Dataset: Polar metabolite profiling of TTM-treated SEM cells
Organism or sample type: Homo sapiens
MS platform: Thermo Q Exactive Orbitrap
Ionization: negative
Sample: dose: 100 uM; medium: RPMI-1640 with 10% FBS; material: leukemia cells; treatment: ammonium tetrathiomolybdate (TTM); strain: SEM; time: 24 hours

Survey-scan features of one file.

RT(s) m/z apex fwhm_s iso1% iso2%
209 94.980 8.7e6 6 - -
209 170.958 6.6e6 25 - -
210 230.946 4.1e6 32 - -
213 822.911 2.1e7 20 36 32
215 139.989 1.2e7 9 - -
215 145.014 9.3e6 18 - -
218 138.019 1.5e7 11 - -
220 124.994 1.2e7 85 - -
220 94.980 7.3e6 21 - -
222 122.991 5.7e7 13 - -
222 117.019 3.8e6 13 - -
223 124.986 4.0e6 17 - -
226 139.989 2.3e7 11 - -
226 262.988 3.5e6 23 - -
228 110.991 6.1e7 31 - -
230 257.992 8.3e6 18 - -
230 123.994 5.9e6 21 - -
231 139.989 2.6e7 6 - -
231 261.973 4.5e6 8 - -
231 262.982 3.6e6 9 - -
233 156.995 3.6e6 10 - -
236 232.985 5.3e6 25 - -
237 122.991 6.9e7 17 - -
237 257.995 2.0e7 25 - -
237 153.992 1.3e7 39 - -
237 162.001 6.3e6 23 - -
240 177.979 5.8e6 15 - -
240 94.996 3.6e6 20 - -
241 139.989 3.3e7 9 - -
243 232.973 3.2e7 84 - -
243 107.991 1.7e7 56 - -
243 154.984 1.3e7 47 - -
243 135.986 8.9e6 100 - -
244 212.983 6.9e6 68 - -
244 189.991 5.5e6 71 - -
244 235.977 3.8e6 67 - -
245 204.978 9.9e6 64 - -
245 134.007 4.2e6 60 - -
246 307.003 4.4e6 30 - -
247 277.974 8.2e6 66 - -
